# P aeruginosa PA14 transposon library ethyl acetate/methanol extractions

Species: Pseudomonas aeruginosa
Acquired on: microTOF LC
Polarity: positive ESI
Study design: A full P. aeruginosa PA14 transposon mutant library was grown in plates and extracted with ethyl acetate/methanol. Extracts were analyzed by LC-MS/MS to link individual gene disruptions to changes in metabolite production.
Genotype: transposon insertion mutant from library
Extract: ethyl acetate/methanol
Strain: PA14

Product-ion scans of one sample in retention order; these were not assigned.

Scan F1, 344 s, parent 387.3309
109.0992 7
122.1078 8
135.1226 17
163.1447 10
181.1557 17
277.0828 8
310.2976 8
324.3275 100
325.3264 28
361.7750 8

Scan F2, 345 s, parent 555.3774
211.1303 70
239.1651 22
357.1925 61
358.1954 28
385.2208 40
386.2209 10
409.2944 100
410.2943 18
411.2920 11
423.6967 11

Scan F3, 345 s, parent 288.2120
146.0614 13
147.0663 12
175.0675 73
186.0577 75
188.0723 34
189.0819 11
200.0686 16
201.0838 12
202.0879 11
286.1803 100

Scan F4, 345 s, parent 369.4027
86.0939 6
142.1517 17
158.0625 5
184.0787 5
219.1703 5
259.1754 6
286.1745 5
324.3259 100
325.3296 30
367.2389 5

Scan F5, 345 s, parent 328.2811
123.1029 26
157.0225 24
159.0751 26
172.0774 88
184.0787 45
199.0643 29
233.1050 24
255.1400 28
324.2269 29
326.2458 100

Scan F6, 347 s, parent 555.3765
169.0484 24
187.0633 10
211.1316 80
239.1586 21
357.1887 71
358.1941 20
385.2179 23
409.2931 100
410.2969 30
517.6525 8

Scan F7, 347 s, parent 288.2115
146.0632 21
159.0660 10
175.0641 93
179.1059 8
186.0580 82
188.0733 35
189.0734 9
200.0759 9
202.0933 11
286.1820 100

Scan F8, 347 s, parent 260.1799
133.0482 66
147.0716 74
174.0581 55
175.0648 100
176.0687 41
186.0622 56
188.0696 36
244.1800 67
245.1688 33
258.1585 37

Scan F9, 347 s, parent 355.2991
123.1252 61
159.0774 65
161.0820 51
162.0542 73
172.0740 76
198.0856 59
222.0865 51
270.1772 47
342.2489 59
353.2632 100

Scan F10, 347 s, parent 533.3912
107.0881 7
135.1184 28
153.1289 93
163.1501 77
164.1530 19
171.1393 50
181.1607 100
182.1641 13
199.1701 30
419.2351 8

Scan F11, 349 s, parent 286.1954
146.0634 12
147.0663 23
156.0819 8
175.0645 58
186.0591 100
187.0660 10
188.0706 20
189.0792 8
199.0648 7
202.0820 9

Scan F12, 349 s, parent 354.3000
95.0878 17
142.1537 19
159.0768 46
172.0781 95
184.0784 21
186.0967 32
211.0013 23
229.2004 22
324.3139 26
352.2692 100

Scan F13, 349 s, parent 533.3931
97.0707 10
135.1174 24
153.1306 75
154.1353 13
163.1501 58
164.1537 11
171.1412 37
181.1615 100
199.1709 48
200.1721 12

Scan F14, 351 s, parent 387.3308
93.0713 25
95.0858 14
107.0864 24
109.1030 12
135.1198 12
153.1270 31
163.1510 41
181.1632 15
324.3275 100
325.3340 21

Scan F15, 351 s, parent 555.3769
169.0509 16
187.0592 13
211.1297 63
239.1648 17
240.1663 9
357.1921 100
385.2208 27
386.2248 11
409.2926 82
410.2990 20

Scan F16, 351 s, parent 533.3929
83.0871 12
97.0681 12
135.1192 24
153.1304 94
154.1344 11
163.1513 58
171.1401 31
172.1466 12
181.1617 100
199.1702 34

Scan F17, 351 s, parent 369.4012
151.1528 5
153.1261 7
159.0665 8
172.0797 4
242.1549 5
324.3292 100
325.3365 24
328.2449 5
347.7550 6
367.2404 5

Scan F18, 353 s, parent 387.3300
83.0867 9
97.0992 6
109.1057 13
110.1066 5
153.1331 8
163.1510 6
324.3268 100
325.3319 18
326.3302 9
384.3571 6

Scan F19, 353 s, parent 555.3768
123.1240 13
149.0280 13
149.1370 13
169.0507 21
211.1299 79
239.1620 29
357.1850 92
385.2160 33
409.2912 100
410.2907 32

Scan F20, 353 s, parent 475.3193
203.1950 9
216.0203 11
251.0454 94
252.0420 13
307.1069 63
308.1182 36
355.2816 10
363.1715 100
364.1733 12
394.1083 9

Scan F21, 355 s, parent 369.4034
81.0714 10
128.0737 4
142.1605 5
186.1216 6
198.0938 4
213.1164 4
214.1225 5
311.2294 4
324.3301 100
325.3312 32

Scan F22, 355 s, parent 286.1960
107.0779 13
128.0448 11
172.0618 11
174.0588 13
175.0643 89
176.0634 31
184.0782 15
186.0551 100
188.0699 47
217.1174 12

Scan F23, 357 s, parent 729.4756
251.0416 15
256.2510 13
315.1078 100
363.1759 36
419.2402 24
437.3277 86
438.3262 16
503.2568 13
531.2649 20
583.3859 15

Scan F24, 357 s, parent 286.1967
146.0724 12
147.0688 31
175.0651 33
176.0693 14
186.0589 100
187.0574 29
188.0761 32
197.0819 14
198.1033 23
202.0884 15

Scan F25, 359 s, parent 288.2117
146.0625 24
147.0727 11
175.0637 70
186.0579 100
187.0590 17
188.0710 32
200.0778 12
202.0884 20
258.1300 10
286.1833 78

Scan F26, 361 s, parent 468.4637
309.2998 7
311.2934 84
313.0100 8
326.1471 8
328.3227 18
329.3320 14
350.0401 11
368.3578 100
369.3575 32
394.3627 11

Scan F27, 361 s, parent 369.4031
81.0718 4
86.1059 4
228.1785 4
324.3272 100
325.3318 21
326.3224 4
366.3119 4
367.2908 3

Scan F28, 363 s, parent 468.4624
85.1033 9
219.0761 8
266.2523 8
291.1779 7
311.2938 62
312.3033 7
328.3126 27
368.3502 100
369.3600 21
412.3856 8

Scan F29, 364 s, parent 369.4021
108.0897 5
146.0555 5
181.0818 4
324.3293 100
325.3304 26
326.3400 5
338.1225 6
366.2852 6
367.3492 7

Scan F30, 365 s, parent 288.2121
146.0595 20
147.0704 11
158.0624 14
174.0528 17
175.0644 100
186.0561 90
187.0567 15
188.0740 22
214.0871 11
286.1808 98

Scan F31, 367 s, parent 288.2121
146.0589 12
147.0694 14
174.0567 13
175.0626 42
176.0703 17
186.0585 61
187.0633 11
188.0779 33
200.0641 14
286.1805 100

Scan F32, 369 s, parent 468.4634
81.0716 10
85.0679 17
102.0898 14
311.2929 39
312.2956 13
328.3210 16
368.3486 100
369.3530 24
394.3565 8
413.2527 7

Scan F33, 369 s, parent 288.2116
146.0621 10
147.0682 26
170.0615 12
174.0532 11
175.0640 75
176.0738 16
186.0571 95
187.0623 20
202.0871 11
286.1814 100

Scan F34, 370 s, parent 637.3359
147.1169 22
156.1531 13
337.0233 37
393.0838 75
469.1037 29
525.1761 40
526.1841 22
581.2413 100
582.2504 39
583.2565 13

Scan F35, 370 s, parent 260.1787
115.0568 21
133.0553 24
147.0739 30
172.0790 21
174.0578 20
175.0660 100
176.0565 20
186.0516 23
200.0638 32
258.1469 36

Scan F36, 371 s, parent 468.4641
85.0680 7
102.0932 22
123.1171 9
287.1782 10
311.2979 86
312.3067 21
328.3257 49
332.2293 7
368.3543 100
369.3607 34

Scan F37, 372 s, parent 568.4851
82.0732 8
102.0921 8
176.9711 12
269.1721 8
287.1782 9
311.2913 19
312.2994 10
368.3525 100
369.3613 16
534.4044 7

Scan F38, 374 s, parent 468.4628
102.0937 37
125.0983 8
152.1100 8
298.2137 8
311.2945 80
312.2833 8
328.3331 23
329.3203 8
368.3523 100
369.3536 22

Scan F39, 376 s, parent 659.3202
201.0927 66
228.1393 63
262.1388 88
284.1721 76
288.9917 66
391.1613 66
439.1855 100
472.2302 78
495.2473 73
621.5157 71

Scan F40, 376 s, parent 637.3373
147.1186 25
239.0482 16
337.0241 66
338.0329 9
393.0854 75
469.1140 13
525.1810 45
526.1888 8
581.2454 100
582.2466 41

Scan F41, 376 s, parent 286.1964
146.0629 21
147.0660 12
170.0448 8
175.0649 36
177.0642 8
186.0568 100
188.0717 22
200.0696 8
201.0836 7
272.2024 8

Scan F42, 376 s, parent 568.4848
97.0741 10
163.1511 10
185.1697 7
268.1167 12
284.1507 10
286.1849 14
311.2978 28
368.3537 100
369.3586 50
394.3741 12

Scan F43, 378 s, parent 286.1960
146.0597 14
147.0737 10
155.0875 11
175.0652 69
186.0580 100
188.0724 19
200.0665 20
201.0767 22
202.0859 18
258.1808 13

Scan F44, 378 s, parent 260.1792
146.0600 33
147.0660 17
158.0544 18
159.0700 18
175.0652 100
176.0722 35
186.0584 30
188.0743 29
190.0938 13

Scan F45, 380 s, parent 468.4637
102.0933 16
103.0925 7
311.2958 76
312.3028 22
328.3229 22
329.3248 15
368.3510 100
369.3521 20
370.3645 9
396.2238 7

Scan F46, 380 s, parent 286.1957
146.0616 14
162.0617 10
175.0616 60
186.0553 100
187.0587 31
188.0721 11
189.0755 13
200.0787 11
202.0878 10
272.2039 30

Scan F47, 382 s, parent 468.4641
85.0618 15
102.0918 30
267.2715 9
311.2931 96
312.2972 18
313.2991 12
328.3214 18
331.2067 9
368.3558 100
369.3627 18

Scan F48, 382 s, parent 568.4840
81.0738 5
85.0677 6
123.1238 8
294.0771 6
311.1956 5
311.2982 30
368.3530 100
369.3608 17
394.3608 8
485.3811 7

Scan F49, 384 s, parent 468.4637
95.0875 7
102.0943 10
203.0590 6
274.2572 6
311.2960 57
312.2905 11
313.2914 8
328.3243 12
368.3541 100
369.3596 23

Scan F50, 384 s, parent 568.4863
109.1059 10
123.1189 12
286.1686 9
294.0618 28
311.2985 60
328.3190 16
368.3562 100
369.3556 16
370.3479 9
400.2952 8

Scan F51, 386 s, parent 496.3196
71.0872 79
165.0949 100
177.0901 86
219.1895 74
255.2404 88
307.3188 65
372.1662 74
395.2998 58
463.3674 65
494.2705 63

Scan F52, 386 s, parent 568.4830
81.0660 5
102.0947 6
123.1184 9
294.0620 29
295.0630 10
311.2957 70
312.3000 17
328.3229 6
368.3555 100
369.3569 17

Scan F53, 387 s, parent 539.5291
177.1665 11
247.2402 14
257.2531 27
261.1601 8
265.2486 10
266.2559 7
368.3519 9
496.2968 100
497.2908 31
537.3917 15

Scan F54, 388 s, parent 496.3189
149.1295 97
188.1569 100
214.8606 84
284.2908 94
325.1689 88
331.1962 94
341.2353 91
365.1777 91
481.2630 84
484.5686 94

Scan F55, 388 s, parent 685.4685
102.0857 100
213.1302 85
297.2564 68
306.2759 68
342.2486 80
360.3339 63
401.3034 92
567.2059 80
666.4433 65
683.4491 70

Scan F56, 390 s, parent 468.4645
85.0618 7
102.0948 7
311.2959 86
312.3061 11
314.1035 9
328.3260 23
368.3505 100
368.7051 7
369.3535 44
466.4300 7

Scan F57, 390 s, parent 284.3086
147.0812 24
175.0639 17
183.0795 19
186.0562 94
188.0750 27
206.0942 15
225.1260 17
226.1039 100
229.1316 17
282.1615 58

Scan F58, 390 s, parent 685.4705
123.1167 72
168.0060 97
213.0978 72
332.2981 83
345.8534 89
373.3089 78
387.2464 75
401.2738 86
636.9271 89
681.5154 100

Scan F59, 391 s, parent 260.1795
146.0549 33
159.0573 26
162.0455 32
175.0634 100
176.0730 36
186.0551 37
188.0776 28
199.1537 23
245.1279 24
258.1577 22

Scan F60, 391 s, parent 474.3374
161.1380 8
173.1337 7
250.0600 32
306.1259 67
307.1371 9
356.3151 8
362.1867 100
363.1894 38
364.1976 8
418.2416 17

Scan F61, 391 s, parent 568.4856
97.1041 9
149.1290 12
247.2469 9
265.2560 10
284.3013 11
294.0611 8
311.2932 42
312.2981 16
368.3529 100
369.3605 18

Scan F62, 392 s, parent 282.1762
83.0867 13
107.0516 33
120.0561 19
123.0748 13
163.1137 17
180.0804 25
183.0672 13
226.1013 100
227.1022 29
239.1180 13

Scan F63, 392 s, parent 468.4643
83.0895 7
102.0875 11
311.2953 100
312.2965 21
314.1084 15
328.3156 7
347.2301 6
368.3548 67
369.3506 25
466.4610 6

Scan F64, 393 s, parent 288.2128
146.0643 17
175.0636 36
176.0647 18
177.0641 8
186.0568 33
187.0645 14
188.0739 17
199.1089 8
203.1586 8
286.1800 100

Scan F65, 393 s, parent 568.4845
82.0731 9
102.0910 14
121.0885 8
284.2957 55
285.2975 20
294.0681 10
311.2937 37
368.3564 100
369.3538 33
565.3693 8

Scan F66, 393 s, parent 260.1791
130.0360 21
147.0659 24
148.0725 14
158.9771 11
175.0656 100
176.0673 26
186.0625 20
188.0691 21
203.1132 14
258.1499 35

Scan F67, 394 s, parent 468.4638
85.0680 5
311.3004 44
312.3118 8
324.9046 5
328.3244 12
368.3533 100
369.3556 20
370.3529 7
428.8159 5
429.1064 8

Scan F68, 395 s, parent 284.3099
116.1053 13
175.0644 29
186.0581 100
188.0782 16
189.0794 11
196.0722 11
198.0944 17
202.1066 17
242.2532 11
282.1669 16

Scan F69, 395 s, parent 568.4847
84.0774 6
102.0922 15
123.1189 14
175.0601 6
301.1815 6
311.2953 29
368.3548 100
369.3549 13
454.4236 7
471.0683 6

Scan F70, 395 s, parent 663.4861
327.0818 12
383.1441 40
385.2513 13
439.1977 43
440.2076 23
495.2672 100
496.2638 33
551.3256 58
552.3313 20
607.3977 18

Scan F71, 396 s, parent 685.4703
197.1263 61
286.1848 65
311.2860 61
325.1453 59
325.2372 70
355.8464 70
429.3036 72
440.1877 100
496.2640 100
593.4597 80

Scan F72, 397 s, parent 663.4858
383.1440 21
439.2007 58
440.2010 16
495.2659 100
496.2637 29
551.3254 59
552.3311 32
607.3844 28
608.3976 13
661.4850 18

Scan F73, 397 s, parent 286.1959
159.0736 18
174.0576 51
175.0632 100
176.0600 15
184.1044 13
186.0571 72
188.0737 27
189.0715 13
201.0835 13
284.3026 21

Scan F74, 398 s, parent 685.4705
137.1442 74
199.0907 75
382.1659 46
496.2680 100
537.7968 58
543.6215 53
553.3238 46
554.3491 63
608.3846 61
665.4321 60

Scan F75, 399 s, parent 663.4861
327.0795 15
383.1407 26
384.1392 20
439.2063 29
495.2600 100
496.2681 20
497.2502 15
551.3228 88
552.3255 27
607.3815 33

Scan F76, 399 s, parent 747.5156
107.9634 6
142.0920 6
184.8919 6
286.1773 9
288.2049 6
385.2346 100
386.2318 24
387.2369 12
407.9690 6
425.3105 7

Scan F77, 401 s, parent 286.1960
79.0581 14
158.0537 19
174.0486 12
175.0639 34
176.0641 13
186.0545 100
187.0559 13
189.0925 15
240.1829 14
272.2014 13

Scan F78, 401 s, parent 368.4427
135.1212 54
202.1145 69
226.1883 94
263.1708 63
303.1853 54
324.3242 100

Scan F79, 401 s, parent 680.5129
383.1452 19
393.0826 15
439.2009 47
495.2668 100
496.2669 34
551.3253 78
552.3387 20
607.3854 74
608.4022 18
663.4562 22

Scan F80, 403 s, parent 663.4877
327.0766 11
383.1390 34
439.2042 63
440.2097 22
495.2657 100
496.2656 48
551.3268 85
552.3287 31
607.3915 25
608.3849 13

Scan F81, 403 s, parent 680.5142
383.1361 27
439.2011 46
441.2088 13
495.2625 84
496.2639 35
551.3276 96
552.3241 31
607.3881 100
608.3962 32
663.4410 16

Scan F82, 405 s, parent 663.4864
327.0756 13
383.1383 41
439.2040 69
440.2024 27
495.2634 100
496.2682 21
551.3259 60
552.3323 22
607.3895 26
608.3880 13

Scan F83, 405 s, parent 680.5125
383.1435 30
439.2053 56
440.2082 23
495.2663 100
496.2724 49
551.3279 73
552.3318 33
607.3890 58
608.3994 23
663.4587 25

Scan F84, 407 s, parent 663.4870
383.1434 39
384.1431 10
439.2037 70
440.2122 18
495.2647 100
496.2699 36
551.3280 80
552.3325 27
607.3939 32
608.3979 12

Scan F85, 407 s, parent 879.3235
116.0561 18
172.1161 38
217.1067 23
286.0347 4
471.1033 100
472.1062 27
473.1018 56
474.1013 5
536.6907 5
624.3004 5

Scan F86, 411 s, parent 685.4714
109.1057 53
210.1218 64
418.9730 70
439.1853 72
440.2057 100
498.2588 66
592.9473 59
609.3801 72
625.4783 79
680.2024 59

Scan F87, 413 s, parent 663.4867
327.0787 13
383.1411 35
439.2026 54
440.2068 10
495.2656 100
496.2682 22
551.3271 47
552.3293 18
607.3885 21
608.3883 8

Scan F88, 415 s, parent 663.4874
327.0778 10
383.1403 30
439.2014 57
440.2057 15
495.2655 100
496.2705 31
551.3267 66
552.3311 23
607.3890 32
608.3911 11

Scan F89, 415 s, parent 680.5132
383.1396 45
439.2045 77
440.2075 24
495.2638 96
496.2656 26
551.3282 100
552.3264 24
607.3848 80
608.3962 19
663.4490 17

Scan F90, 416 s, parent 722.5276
383.1299 10
439.2022 35
495.2616 30
496.2671 11
551.3302 32
552.3298 22
607.3841 15
608.3932 14
685.4376 100
686.4453 15

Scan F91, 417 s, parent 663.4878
383.1387 24
384.1393 9
439.2000 47
440.2079 12
495.2636 100
496.2671 25
551.3249 71
552.3290 21
607.3846 30
608.3898 10

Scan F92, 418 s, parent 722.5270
439.2019 21
495.2584 29
551.3236 21
607.3873 27
608.3900 8
663.4427 6
667.1926 10
683.2261 51
685.4328 100
686.4370 7

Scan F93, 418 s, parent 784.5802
118.0909 5
122.0993 100
123.0970 15
124.0907 10
393.3024 4
414.2617 10
495.2634 6
551.3287 4
607.3846 6
663.4644 5

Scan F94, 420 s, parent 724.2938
439.2022 7
495.2681 7
496.2618 3
551.3242 10
607.3882 5
608.3894 3
683.2363 12
685.2349 5
685.4349 100
686.4385 26

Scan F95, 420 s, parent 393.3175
149.0231 100
150.0254 14
151.0342 5
167.0407 10
168.0390 3
205.1984 4
255.1679 4
282.1659 3
319.2869 4
333.1467 3

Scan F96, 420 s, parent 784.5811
118.1259 9
122.0973 100
123.0978 12
301.1361 14
391.2909 7
393.2964 29
394.3002 10
413.2597 9
495.2747 9
496.2539 9

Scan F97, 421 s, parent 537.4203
369.2064 79
495.2801 100
496.3000 79

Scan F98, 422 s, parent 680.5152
383.1445 16
439.2004 79
440.2025 18
495.2630 100
496.2694 47
551.3240 63
552.3281 20
607.3883 75
608.3929 32
663.4457 29

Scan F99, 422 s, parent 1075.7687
301.1357 12
411.3215 15
412.3126 7
413.2638 72
414.2730 8
415.3235 7
416.4389 6
510.2224 6
685.4382 100
686.4329 42

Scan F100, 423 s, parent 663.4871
327.0755 14
383.1377 31
384.1423 7
439.2037 56
440.2005 19
495.2640 100
496.2673 21
551.3265 58
552.3303 21
607.3889 25
